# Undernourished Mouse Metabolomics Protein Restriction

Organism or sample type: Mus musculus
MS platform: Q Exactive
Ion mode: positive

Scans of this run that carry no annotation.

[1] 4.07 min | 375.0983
61.0097 / 23 | 85.0269 / 6 | 86.0949 / 8 | 87.0248 / 33 | 105.0350 / 3 | 133.0294 / 66 | 149.0683 / 23 | 243.0753 / 32 | 281.0905 / 4 | 375.0971 / 100

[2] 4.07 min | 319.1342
69.0687 / 10 | 73.0272 / 11 | 81.0684 / 34 | 85.0269 / 28 | 107.0836 / 27 | 113.0213 / 16 | 125.0939 / 100 | 141.0158 / 15 | 143.1040 / 29 | 159.0258 / 11

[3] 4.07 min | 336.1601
81.0684 / 32 | 85.0269 / 24 | 86.0950 / 21 | 107.0836 / 20 | 113.0213 / 14 | 120.0790 / 19 | 125.0939 / 100 | 136.0595 / 30 | 143.1042 / 59 | 319.1331 / 29

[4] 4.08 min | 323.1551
79.0528 / 2 | 81.0685 / 2 | 96.0790 / 6 | 122.0579 / 3 | 124.0735 / 57 | 136.0733 / 54 | 138.0889 / 5 | 164.0676 / 100 | 182.0779 / 83

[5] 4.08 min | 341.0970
70.0639 / 5 | 86.0949 / 4 | 100.0738 / 5 | 134.0438 / 18 | 134.0787 / 11 | 152.0541 / 3 | 165.0202 / 11 | 182.0463 / 100 | 208.0252 / 83 | 341.0948 / 11

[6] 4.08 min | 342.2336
70.0639 / 100 | 86.0949 / 24 | 182.0461 / 5 | 183.0499 / 5 | 183.1460 / 25 | 208.0249 / 3 | 209.0282 / 5 | 211.1404 / 20 | 229.1503 / 11 | 342.2312 / 12

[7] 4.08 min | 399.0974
61.0097 / 31 | 70.0639 / 25 | 84.0793 / 6 | 85.0268 / 8 | 86.0948 / 17 | 87.0248 / 45 | 133.0294 / 82 | 135.0528 / 11 | 267.0749 / 39 | 399.0970 / 100

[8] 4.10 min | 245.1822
55.0536 / 6 | 69.0687 / 7 | 72.0795 / 62 | 86.0949 / 100 | 121.0991 / 8 | 132.0997 / 7 | 146.1149 / 27 | 185.1614 / 3 | 227.1232 / 3 | 245.1814 / 11

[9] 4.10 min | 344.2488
55.0535 / 4 | 69.0687 / 5 | 72.0795 / 52 | 86.0949 / 100 | 185.1616 / 42 | 199.1768 / 4 | 213.1559 / 27 | 227.1712 / 2 | 245.1813 / 4

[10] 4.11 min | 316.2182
69.0687 / 2 | 86.0948 / 100 | 132.0999 / 5 | 148.0729 / 2 | 157.1307 / 48 | 185.1252 / 29 | 234.1446 / 13 | 245.1817 / 3

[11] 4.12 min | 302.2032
61.0097 / 2 | 72.0796 / 9 | 86.0949 / 100 | 120.0786 / 5 | 132.0995 / 11 | 133.0294 / 4 | 143.1154 / 61 | 148.0732 / 3 | 171.1097 / 23 | 242.0804 / 4

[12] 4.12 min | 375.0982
61.0097 / 22 | 85.0268 / 7 | 86.0948 / 12 | 87.0247 / 33 | 105.0350 / 4 | 133.0294 / 64 | 149.0683 / 21 | 243.0752 / 33 | 281.0898 / 4 | 375.0969 / 100

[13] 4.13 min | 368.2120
86.0948 / 3 | 96.0790 / 3 | 120.0788 / 2 | 124.0735 / 22 | 136.0733 / 33 | 164.0676 / 87 | 173.1252 / 3 | 182.0780 / 100 | 323.1538 / 6 | 368.2086 / 2

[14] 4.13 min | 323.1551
81.0559 / 2 | 96.0790 / 7 | 124.0735 / 34 | 136.0733 / 51 | 164.0676 / 100 | 182.0779 / 81

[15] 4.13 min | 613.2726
70.0639 / 48 | 72.0794 / 21 | 86.0949 / 32 | 120.0785 / 24 | 126.0197 / 67 | 209.1289 / 21 | 337.2463 / 40 | 462.2589 / 100 | 480.2685 / 62 | 498.2798 / 50

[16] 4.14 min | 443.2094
70.0639 / 34 | 72.0795 / 44 | 86.0948 / 49 | 117.0314 / 19 | 120.0788 / 54 | 137.0573 / 45 | 145.0259 / 57 | 177.0515 / 100 | 267.1652 / 33 | 443.2092 / 48

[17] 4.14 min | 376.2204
61.0098 / 10 | 86.0949 / 100 | 87.0248 / 11 | 133.0293 / 19 | 134.0330 / 8 | 150.0558 / 7 | 199.1770 / 32 | 227.1712 / 21 | 244.0780 / 9 | 263.1375 / 6

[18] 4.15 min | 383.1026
61.0098 / 27 | 75.0248 / 4 | 85.0269 / 6 | 87.0247 / 39 | 104.9984 / 3 | 119.0583 / 16 | 133.0294 / 63 | 251.0804 / 43 | 301.1493 / 15 | 383.1021 / 100

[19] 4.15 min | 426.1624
70.0640 / 17 | 86.0949 / 11 | 106.0634 / 29 | 120.0787 / 16 | 136.0733 / 10 | 148.0729 / 100 | 273.0858 / 49 | 273.1550 / 20 | 301.1491 / 53 | 426.1600 / 28

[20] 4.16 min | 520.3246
70.0639 / 25 | 72.0794 / 7 | 86.0950 / 18 | 87.0424 / 5 | 89.0581 / 100 | 120.0785 / 6 | 133.0836 / 52 | 177.1084 / 23 | 279.1297 / 6 | 503.2957 / 23

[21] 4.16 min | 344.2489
55.0535 / 3 | 69.0687 / 5 | 72.0795 / 46 | 86.0949 / 100 | 185.1616 / 39 | 199.1770 / 6 | 213.1558 / 25 | 227.1715 / 3 | 231.1660 / 3 | 245.1820 / 3

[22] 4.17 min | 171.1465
55.0535 / 31 | 72.0431 / 99 | 83.0841 / 31 | 86.0948 / 11 | 89.0693 / 89 | 107.0837 / 11 | 111.0786 / 33 | 125.0938 / 25 | 148.9741 / 12 | 171.1461 / 100

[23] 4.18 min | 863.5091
72.0795 / 17 | 84.0793 / 12 | 86.0948 / 100 | 130.0842 / 9 | 136.0733 / 60 | 187.1041 / 8 | 249.1549 / 19 | 279.0934 / 9 | 392.1735 / 15 | 863.5074 / 66

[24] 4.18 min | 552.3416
70.0638 / 7 | 86.0949 / 52 | 110.0693 / 100 | 178.1303 / 6 | 223.1514 / 6 | 251.1453 / 7 | 269.1556 / 17 | 323.0847 / 7 | 421.2481 / 8 | 552.3401 / 42

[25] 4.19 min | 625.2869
70.0639 / 82 | 72.0795 / 7 | 86.0948 / 19 | 120.0786 / 100 | 187.1043 / 73 | 207.1092 / 6 | 217.0932 / 10 | 274.1137 / 8 | 411.1950 / 21 | 439.1889 / 9

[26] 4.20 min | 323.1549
79.0529 / 2 | 81.0684 / 2 | 96.0791 / 6 | 124.0735 / 38 | 136.0733 / 49 | 164.0676 / 100 | 182.0779 / 80

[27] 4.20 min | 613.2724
70.0639 / 73 | 86.0949 / 28 | 110.0694 / 21 | 126.0197 / 72 | 319.2356 / 21 | 337.2456 / 44 | 462.2585 / 100 | 480.2688 / 57 | 498.2792 / 50 | 516.2889 / 19

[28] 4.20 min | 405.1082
61.0097 / 28 | 70.0639 / 12 | 85.0270 / 7 | 86.0947 / 7 | 87.0248 / 35 | 110.0694 / 6 | 133.0294 / 64 | 161.0681 / 22 | 273.0851 / 33 | 405.1068 / 100

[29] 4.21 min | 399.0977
61.0097 / 30 | 70.0639 / 16 | 85.0268 / 7 | 86.0948 / 5 | 87.0247 / 44 | 133.0294 / 80 | 135.0529 / 10 | 229.1514 / 6 | 267.0746 / 43 | 399.0963 / 100

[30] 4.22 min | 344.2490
55.0535 / 5 | 72.0795 / 68 | 86.0949 / 100 | 132.0999 / 3 | 185.1616 / 49 | 199.1772 / 5 | 213.1559 / 34 | 227.1717 / 3 | 245.1815 / 7

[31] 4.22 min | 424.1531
72.0795 / 31 | 86.0948 / 45 | 149.0572 / 40 | 161.0568 / 100 | 203.0667 / 67 | 253.0812 / 45 | 285.1071 / 76 | 327.1164 / 78 | 345.1268 / 64 | 371.1051 / 28

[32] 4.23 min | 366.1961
60.0435 / 24 | 72.0795 / 7 | 86.0948 / 83 | 87.0538 / 15 | 120.0786 / 45 | 128.1046 / 8 | 166.0834 / 13 | 173.1254 / 100 | 201.1200 / 35 | 207.1092 / 7

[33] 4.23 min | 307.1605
124.0735 / 7 | 126.0891 / 6 | 136.0733 / 52 | 138.0889 / 47 | 152.0679 / 16 | 164.0676 / 100 | 170.0779 / 6 | 182.0779 / 26 | 289.1489 / 5 | 307.1595 / 9

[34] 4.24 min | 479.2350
60.0799 / 19 | 85.0269 / 48 | 86.0948 / 21 | 91.0525 / 15 | 126.0197 / 33 | 147.1142 / 23 | 157.0982 / 17 | 175.1082 / 16 | 354.2198 / 21 | 479.2331 / 100

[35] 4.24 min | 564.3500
70.0638 / 25 | 72.0795 / 10 | 86.0948 / 21 | 87.0424 / 11 | 89.0581 / 100 | 120.0787 / 10 | 133.0835 / 61 | 177.1092 / 27 | 221.1352 / 5 | 547.3219 / 19

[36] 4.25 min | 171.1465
55.0535 / 29 | 72.0431 / 89 | 83.0840 / 35 | 86.0948 / 9 | 89.0693 / 88 | 93.0683 / 10 | 111.0783 / 31 | 125.0940 / 16 | 148.9746 / 12 | 171.1461 / 100

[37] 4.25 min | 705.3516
70.0639 / 100 | 72.0794 / 9 | 86.0949 / 7 | 169.1304 / 51 | 197.1248 / 43 | 279.1284 / 13 | 328.1623 / 22 | 399.2348 / 11 | 427.2291 / 28 | 705.3516 / 7

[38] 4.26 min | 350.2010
81.0684 / 4 | 86.0948 / 100 | 115.0368 / 4 | 120.0786 / 59 | 131.0680 / 3 | 157.1308 / 59 | 166.0834 / 15 | 185.1252 / 30 | 191.1145 / 7 | 219.1085 / 8

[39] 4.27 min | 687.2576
136.0733 / 21 | 164.0676 / 22 | 211.1188 / 9 | 343.1585 / 100 | 438.1944 / 6 | 464.2096 / 10 | 466.2250 / 16 | 563.2767 / 10 | 589.2905 / 39 | 687.2554 / 29

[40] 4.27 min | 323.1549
79.0528 / 2 | 81.0683 / 2 | 96.0790 / 6 | 124.0735 / 39 | 136.0733 / 54 | 138.0885 / 2 | 164.0676 / 100 | 182.0779 / 82

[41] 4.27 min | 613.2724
70.0639 / 25 | 86.0949 / 17 | 126.0197 / 62 | 209.1292 / 17 | 319.2367 / 16 | 337.2455 / 27 | 462.2589 / 100 | 480.2683 / 53 | 498.2797 / 33 | 516.2851 / 14

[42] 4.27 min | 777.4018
70.0639 / 15 | 72.0795 / 19 | 84.0428 / 35 | 86.0948 / 35 | 101.0690 / 21 | 120.0787 / 100 | 191.1143 / 56 | 219.1088 / 35 | 547.2415 / 13 | 660.3210 / 15

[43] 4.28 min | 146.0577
91.0525 / 12 | 117.0552 / 3 | 118.0630 / 100 | 146.0574 / 33

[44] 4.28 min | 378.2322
55.0535 / 4 | 69.0687 / 7 | 72.0794 / 28 | 86.0948 / 100 | 120.0786 / 74 | 185.1613 / 20 | 213.1557 / 15 | 233.1603 / 28 | 258.1012 / 5 | 261.1550 / 14

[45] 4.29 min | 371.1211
106.0632 / 9 | 148.0730 / 25 | 166.0833 / 100 | 228.0284 / 3 | 273.1546 / 5 | 291.1649 / 17

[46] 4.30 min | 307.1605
124.0735 / 20 | 126.0892 / 7 | 136.0734 / 53 | 138.0890 / 45 | 152.0675 / 14 | 164.0676 / 100 | 166.0835 / 6 | 170.0782 / 6 | 182.0779 / 28 | 307.1593 / 9

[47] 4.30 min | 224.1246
58.0643 / 13 | 60.0798 / 8 | 79.0528 / 21 | 91.0526 / 14 | 93.0682 / 60 | 119.0469 / 8 | 121.0626 / 20 | 165.0517 / 33 | 200.9697 / 4 | 224.1240 / 100

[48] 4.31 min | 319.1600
124.0735 / 52 | 150.0887 / 92 | 195.0853 / 37 | 196.0932 / 30 | 241.0927 / 52 | 256.0916 / 25 | 283.1027 / 52 | 301.1122 / 31 | 301.1489 / 30 | 319.1588 / 100

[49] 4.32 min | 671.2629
70.0639 / 11 | 86.0948 / 15 | 110.0694 / 15 | 136.0733 / 21 | 159.0889 / 20 | 164.0675 / 23 | 211.1188 / 13 | 343.1587 / 100 | 466.2246 / 17 | 671.2614 / 68

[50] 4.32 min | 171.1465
55.0535 / 30 | 69.0688 / 9 | 72.0431 / 96 | 83.0839 / 32 | 89.0693 / 98 | 89.9382 / 7 | 107.0833 / 7 | 111.0784 / 19 | 125.0942 / 9 | 171.1461 / 100

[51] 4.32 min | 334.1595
105.0681 / 6 | 107.0471 / 46 | 133.0624 / 54 | 145.0623 / 16 | 161.0567 / 13 | 187.0718 / 16 | 205.0823 / 10 | 239.1028 / 6 | 263.1018 / 11 | 281.1118 / 100

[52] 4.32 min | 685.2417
70.0638 / 12 | 72.0795 / 11 | 86.0948 / 15 | 344.1694 / 50 | 404.1898 / 15 | 418.2043 / 11 | 462.1944 / 38 | 560.1598 / 16 | 587.2755 / 100 | 685.2396 / 24

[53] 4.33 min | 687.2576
86.0947 / 9 | 136.0733 / 20 | 164.0677 / 22 | 211.1194 / 8 | 343.1588 / 100 | 464.2086 / 9 | 466.2257 / 19 | 563.2759 / 14 | 589.2901 / 28 | 687.2561 / 40

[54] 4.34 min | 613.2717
70.0639 / 18 | 126.0197 / 63 | 164.0677 / 19 | 209.1282 / 18 | 319.2361 / 17 | 337.2459 / 33 | 462.2590 / 100 | 480.2689 / 64 | 498.2788 / 36 | 516.2885 / 19

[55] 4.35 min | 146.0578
91.0526 / 11 | 117.0553 / 3 | 118.0630 / 100 | 123.9621 / 2 | 146.0574 / 33

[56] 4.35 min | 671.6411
110.0694 / 11 | 132.0783 / 7 | 136.0733 / 19 | 159.0888 / 13 | 164.0676 / 23 | 211.1190 / 9 | 225.1347 / 6 | 343.1588 / 100 | 344.1622 / 16 | 466.2252 / 13

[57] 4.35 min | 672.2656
86.0949 / 14 | 110.0693 / 18 | 132.0785 / 12 | 136.0733 / 27 | 159.0890 / 20 | 164.0677 / 28 | 343.1588 / 100 | 344.1620 / 56 | 467.2292 / 15 | 672.2640 / 56

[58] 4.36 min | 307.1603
96.0790 / 6 | 124.0735 / 56 | 136.0733 / 54 | 138.0889 / 45 | 152.0679 / 12 | 164.0676 / 100 | 166.0833 / 19 | 182.0779 / 29 | 184.0935 / 14 | 289.1490 / 6

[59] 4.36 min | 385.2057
72.0795 / 78 | 107.0472 / 100 | 124.0735 / 19 | 149.0571 / 16 | 180.0987 / 72 | 220.1291 / 77 | 237.1553 / 58 | 260.1223 / 6 | 303.1647 / 28 | 385.2045 / 51

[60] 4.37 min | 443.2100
72.0795 / 81 | 133.0294 / 13 | 163.0724 / 16 | 165.0518 / 14 | 193.0460 / 10 | 313.1012 / 28 | 354.1272 / 13 | 355.1108 / 10 | 425.1991 / 36 | 443.2090 / 100

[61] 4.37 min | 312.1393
96.0792 / 9 | 110.0581 / 9 | 124.0736 / 100 | 138.0890 / 20 | 166.0833 / 22 | 206.1138 / 5 | 234.1083 / 8 | 276.1179 / 7 | 294.1280 / 25 | 312.1386 / 25

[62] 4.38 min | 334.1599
105.0679 / 12 | 107.0474 / 55 | 133.0625 / 64 | 145.0622 / 22 | 161.0570 / 14 | 163.1091 / 12 | 187.0720 / 20 | 191.1041 / 9 | 263.1013 / 18 | 281.1120 / 100

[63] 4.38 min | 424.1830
72.0794 / 2 | 86.0948 / 2 | 96.0791 / 5 | 120.0786 / 5 | 121.0863 / 2 | 124.0735 / 26 | 136.1095 / 2 | 138.0889 / 8 | 180.0987 / 100 | 303.1648 / 51

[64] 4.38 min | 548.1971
86.0948 / 7 | 136.0734 / 20 | 164.0677 / 20 | 210.1110 / 6 | 211.1192 / 8 | 269.1238 / 9 | 343.1586 / 100 | 466.2255 / 44 | 482.2191 / 7 | 548.1960 / 12

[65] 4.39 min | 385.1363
96.0790 / 5 | 107.0472 / 3 | 120.0786 / 6 | 121.0864 / 3 | 124.0735 / 24 | 138.0889 / 8 | 162.0885 / 3 | 180.0986 / 100 | 220.1290 / 2 | 303.1647 / 40

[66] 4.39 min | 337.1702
124.0735 / 20 | 136.0733 / 56 | 164.0676 / 100 | 182.0779 / 82 | 214.1032 / 2

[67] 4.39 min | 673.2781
86.0948 / 15 | 136.0734 / 12 | 164.0677 / 16 | 211.1187 / 10 | 212.1271 / 8 | 271.1388 / 8 | 285.1544 / 31 | 343.1587 / 55 | 344.1663 / 100 | 673.2767 / 94

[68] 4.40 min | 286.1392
91.0526 / 4 | 93.0682 / 8 | 103.0524 / 5 | 107.0472 / 30 | 121.0626 / 100 | 138.0889 / 29 | 286.1384 / 20

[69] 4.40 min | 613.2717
70.0639 / 33 | 86.0949 / 27 | 126.0197 / 71 | 209.1284 / 20 | 319.2365 / 22 | 337.2461 / 36 | 462.2585 / 100 | 480.2688 / 66 | 498.2799 / 43 | 516.2883 / 25

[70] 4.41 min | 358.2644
69.0687 / 3 | 86.0948 / 100 | 137.0572 / 3 | 199.1769 / 34 | 227.1711 / 20 | 245.1816 / 3

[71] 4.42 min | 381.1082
56.0487 / 25 | 61.0097 / 33 | 102.0531 / 49 | 104.0510 / 29 | 120.0786 / 22 | 130.0663 / 18 | 133.0295 / 47 | 150.0557 / 39 | 176.0708 / 100 | 232.0597 / 23

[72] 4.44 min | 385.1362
96.0790 / 2 | 120.0786 / 6 | 121.0864 / 3 | 124.0735 / 28 | 138.0889 / 8 | 162.0883 / 2 | 180.0986 / 100 | 303.1647 / 39

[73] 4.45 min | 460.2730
72.0794 / 78 | 86.0948 / 10 | 107.0471 / 41 | 137.0572 / 59 | 149.0570 / 8 | 220.1291 / 42 | 237.1552 / 24 | 250.1390 / 37 | 267.1650 / 23 | 415.2147 / 100

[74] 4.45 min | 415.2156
72.0795 / 100 | 107.0472 / 63 | 137.0573 / 83 | 149.0571 / 11 | 179.0670 / 12 | 220.1291 / 57 | 237.1552 / 37 | 250.1390 / 43 | 267.1652 / 32 | 415.2147 / 62

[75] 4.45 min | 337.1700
96.0789 / 3 | 124.0735 / 16 | 136.0733 / 54 | 164.0676 / 100 | 182.0779 / 79

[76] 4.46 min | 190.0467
116.0475 / 9 | 144.0417 / 14 | 162.0520 / 100 | 190.0464 / 58

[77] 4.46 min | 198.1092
91.0525 / 2 | 93.0682 / 3 | 96.0791 / 11 | 110.0581 / 16 | 124.0735 / 100 | 138.0889 / 23 | 152.0502 / 6 | 166.0833 / 9 | 180.0989 / 3 | 198.1089 / 46

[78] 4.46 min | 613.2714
126.0197 / 75 | 159.1139 / 16 | 209.1287 / 24 | 227.1389 / 16 | 319.2365 / 18 | 337.2462 / 32 | 462.2582 / 100 | 480.2683 / 67 | 498.2789 / 41 | 516.2891 / 19

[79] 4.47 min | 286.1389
91.0525 / 4 | 93.0683 / 8 | 103.0522 / 5 | 107.0472 / 28 | 121.0627 / 100 | 130.0629 / 9 | 138.0889 / 29 | 286.1383 / 19

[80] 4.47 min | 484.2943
67.0531 / 4 | 83.0588 / 9 | 93.0430 / 5 | 95.0587 / 11 | 110.0693 / 82 | 112.0850 / 5 | 156.0740 / 21 | 206.1133 / 5 | 438.2872 / 12 | 484.2926 / 100

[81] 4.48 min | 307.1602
96.0790 / 8 | 124.0735 / 75 | 126.0889 / 11 | 136.0732 / 55 | 138.0889 / 41 | 152.0679 / 13 | 164.0676 / 100 | 166.0832 / 24 | 182.0780 / 39 | 184.0938 / 19

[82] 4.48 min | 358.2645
55.0534 / 3 | 72.0795 / 4 | 83.0840 / 3 | 86.0948 / 100 | 116.0685 / 3 | 126.0895 / 5 | 137.0571 / 3 | 199.1768 / 28 | 227.1712 / 20 | 245.1805 / 5

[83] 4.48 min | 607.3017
70.0639 / 11 | 86.0950 / 10 | 136.0733 / 17 | 164.0673 / 17 | 180.0983 / 9 | 211.1198 / 9 | 225.1337 / 7 | 343.1586 / 100 | 464.2094 / 8 | 607.3007 / 49

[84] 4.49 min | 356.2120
55.0535 / 7 | 70.0639 / 33 | 72.0795 / 100 | 114.0895 / 3 | 116.0686 / 89 | 124.0736 / 5 | 125.0816 / 3 | 160.0729 / 4 | 241.1501 / 6 | 338.1535 / 5

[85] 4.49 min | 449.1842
86.0947 / 20 | 120.0787 / 15 | 124.0736 / 15 | 162.0883 / 23 | 180.0982 / 13 | 216.0977 / 33 | 244.0929 / 18 | 262.1028 / 23 | 290.0968 / 13 | 308.1070 / 100

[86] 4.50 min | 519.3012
95.0838 / 10 | 105.0679 / 10 | 119.0836 / 10 | 126.0196 / 58 | 159.1141 / 13 | 281.2207 / 12 | 323.2303 / 17 | 448.2422 / 22 | 466.2534 / 100 | 484.2654 / 14

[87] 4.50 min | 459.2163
72.0795 / 5 | 86.0949 / 8 | 96.0791 / 5 | 120.0785 / 5 | 124.0735 / 21 | 138.0886 / 7 | 157.0578 / 9 | 180.0986 / 100 | 244.0928 / 7 | 303.1647 / 61

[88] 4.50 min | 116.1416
70.0639 / 12 | 72.0795 / 2 | 74.0951 / 44 | 98.0946 / 1 | 116.1413 / 100

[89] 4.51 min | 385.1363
96.0790 / 2 | 120.0787 / 6 | 121.0864 / 3 | 124.0735 / 27 | 138.0888 / 7 | 162.0883 / 2 | 180.0986 / 100 | 303.1648 / 37

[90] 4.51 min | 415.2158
72.0795 / 100 | 86.0949 / 12 | 107.0472 / 64 | 137.0573 / 83 | 149.0569 / 12 | 220.1292 / 57 | 237.1554 / 40 | 250.1389 / 45 | 267.1656 / 35 | 415.2149 / 68

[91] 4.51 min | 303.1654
96.0790 / 3 | 120.0787 / 7 | 121.0865 / 5 | 124.0735 / 30 | 138.0888 / 7 | 180.0986 / 100 | 229.1294 / 6 | 257.1236 / 20 | 285.1169 / 4 | 303.1647 / 8

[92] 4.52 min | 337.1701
86.0587 / 2 | 96.0790 / 4 | 124.0736 / 19 | 126.0891 / 2 | 136.0734 / 51 | 164.0676 / 100 | 166.0832 / 3 | 182.0780 / 92 | 196.0932 / 3 | 214.1035 / 2

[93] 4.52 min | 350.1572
67.0531 / 7 | 81.0684 / 54 | 123.1146 / 100 | 126.0196 / 11 | 136.0596 / 5 | 151.1091 / 16 | 169.1192 / 6 | 187.1300 / 12 | 207.1338 / 4 | 225.1442 / 38

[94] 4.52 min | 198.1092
91.0526 / 4 | 93.0681 / 3 | 96.0429 / 3 | 96.0791 / 5 | 110.0578 / 7 | 124.0735 / 100 | 138.0889 / 21 | 152.1047 / 2 | 166.0836 / 10 | 198.1087 / 38

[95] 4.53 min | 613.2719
70.0639 / 17 | 86.0948 / 33 | 126.0197 / 74 | 209.1289 / 18 | 227.1390 / 16 | 319.2365 / 17 | 337.2458 / 35 | 462.2583 / 100 | 480.2686 / 62 | 498.2785 / 35

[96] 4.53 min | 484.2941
67.0532 / 4 | 83.0588 / 10 | 93.0432 / 5 | 95.0587 / 9 | 109.0994 / 4 | 110.0693 / 75 | 126.0196 / 5 | 156.0740 / 16 | 438.2874 / 11 | 484.2927 / 100

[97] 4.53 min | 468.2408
211.1191 / 17 | 212.1268 / 9 | 225.1346 / 14 | 269.1236 / 9 | 270.1312 / 10 | 271.1387 / 8 | 285.1544 / 47 | 343.1587 / 18 | 344.1664 / 100 | 468.2414 / 79

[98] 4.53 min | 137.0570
55.9334 / 6 | 67.0530 / 7 | 81.0684 / 6 | 91.0526 / 11 | 94.0397 / 11 | 109.0993 / 6 | 119.0665 / 6 | 122.0340 / 30 | 128.9477 / 6 | 137.0572 / 100

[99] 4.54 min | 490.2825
72.0795 / 71 | 89.1056 / 3 | 137.0572 / 100 | 179.0670 / 16 | 249.1547 / 3 | 250.1389 / 71 | 267.1652 / 39 | 445.2246 / 97

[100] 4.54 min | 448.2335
72.0795 / 100 | 73.0828 / 28 | 137.0572 / 89 | 138.0606 / 67 | 139.0625 / 30 | 251.1419 / 37 | 252.1446 / 39 | 268.1684 / 31 | 269.1711 / 32 | 448.2335 / 29

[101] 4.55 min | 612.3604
70.0639 / 41 | 72.0795 / 27 | 84.0793 / 14 | 86.0948 / 100 | 126.0196 / 24 | 143.1155 / 14 | 157.1308 / 43 | 185.1251 / 19 | 199.1042 / 10 | 242.1452 / 13

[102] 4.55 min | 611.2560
70.0639 / 24 | 126.0196 / 90 | 208.0600 / 21 | 317.2209 / 23 | 335.2305 / 74 | 460.2414 / 51 | 478.2535 / 100 | 496.2639 / 36 | 514.2729 / 79 | 531.2985 / 18

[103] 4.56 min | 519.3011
70.0639 / 17 | 86.0948 / 14 | 95.0838 / 13 | 126.0196 / 64 | 159.1138 / 16 | 161.1294 / 13 | 281.2202 / 16 | 323.2314 / 19 | 448.2434 / 23 | 466.2533 / 100

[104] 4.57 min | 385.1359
96.0789 / 3 | 120.0786 / 5 | 121.0866 / 3 | 124.0735 / 28 | 138.0889 / 8 | 162.0885 / 3 | 180.0986 / 100 | 303.1647 / 40

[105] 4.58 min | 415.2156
72.0795 / 100 | 86.0948 / 22 | 107.0472 / 54 | 137.0573 / 74 | 149.0573 / 10 | 220.1294 / 49 | 237.1555 / 43 | 250.1389 / 40 | 267.1650 / 29 | 415.2148 / 56

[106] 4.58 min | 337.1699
96.0791 / 4 | 124.0735 / 21 | 136.0733 / 48 | 164.0676 / 100 | 182.0779 / 88

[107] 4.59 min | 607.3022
86.0948 / 57 | 271.1392 / 26 | 331.1595 / 20 | 343.1589 / 20 | 358.1452 / 30 | 359.1530 / 100 | 482.2201 / 61 | 483.2272 / 20 | 589.2922 / 35 | 607.3001 / 27

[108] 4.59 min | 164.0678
91.0526 / 10 | 93.0681 / 3 | 95.0476 / 2 | 108.0788 / 4 | 118.0631 / 3 | 126.0528 / 3 | 136.0733 / 100 | 140.0681 / 3 | 164.0674 / 30

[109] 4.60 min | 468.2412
110.0694 / 13 | 211.1191 / 17 | 212.1270 / 10 | 225.1346 / 11 | 269.1234 / 9 | 271.1393 / 11 | 285.1545 / 43 | 343.1586 / 16 | 344.1664 / 100 | 468.2405 / 71

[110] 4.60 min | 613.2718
126.0197 / 62 | 208.0602 / 12 | 209.1287 / 15 | 227.1388 / 14 | 319.2360 / 16 | 337.2462 / 31 | 462.2584 / 100 | 480.2686 / 57 | 498.2791 / 35 | 516.2891 / 13

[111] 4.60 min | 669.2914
89.0369 / 9 | 117.0314 / 28 | 137.0574 / 9 | 145.0258 / 70 | 149.0570 / 19 | 177.0515 / 100 | 201.0514 / 12 | 209.0771 / 40 | 265.1501 / 10 | 267.1655 / 10

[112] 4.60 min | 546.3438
70.0639 / 4 | 72.0795 / 3 | 83.0589 / 4 | 86.0948 / 7 | 93.0430 / 4 | 95.0586 / 3 | 110.0693 / 100 | 120.0785 / 2 | 156.0740 / 49 | 546.3439 / 68

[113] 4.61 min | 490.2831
72.0795 / 73 | 86.0949 / 3 | 114.0892 / 2 | 122.0342 / 2 | 137.0573 / 100 | 179.0672 / 18 | 249.1560 / 3 | 250.1391 / 72 | 267.1653 / 36 | 445.2249 / 95

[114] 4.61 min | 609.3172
271.1387 / 18 | 299.1328 / 19 | 343.1575 / 20 | 344.1672 / 21 | 359.1524 / 26 | 360.1559 / 21 | 466.2247 / 100 | 467.2337 / 21 | 591.3057 / 90 | 609.3176 / 23

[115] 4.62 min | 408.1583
137.0572 / 8 | 211.0712 / 6 | 239.0661 / 7 | 253.0811 / 12 | 271.0911 / 38 | 281.0755 / 28 | 298.0782 / 7 | 313.1011 / 73 | 355.1107 / 100 | 373.1209 / 36

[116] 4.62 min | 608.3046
86.0949 / 27 | 271.1388 / 21 | 331.1586 / 22 | 358.1452 / 20 | 359.1526 / 100 | 360.1567 / 48 | 465.2152 / 17 | 482.2202 / 34 | 483.2245 / 35 | 590.2951 / 23

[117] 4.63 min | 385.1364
120.0785 / 6 | 121.0864 / 4 | 124.0735 / 25 | 136.0737 / 4 | 138.0891 / 7 | 162.0883 / 3 | 164.0676 / 6 | 180.0986 / 100 | 182.0772 / 5 | 303.1647 / 39

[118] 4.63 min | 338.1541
124.0735 / 100 | 125.0816 / 39 | 136.0733 / 35 | 137.0767 / 11 | 164.0676 / 62 | 165.0712 / 25 | 182.0778 / 45 | 183.0814 / 18 | 210.1084 / 25 | 338.1534 / 47
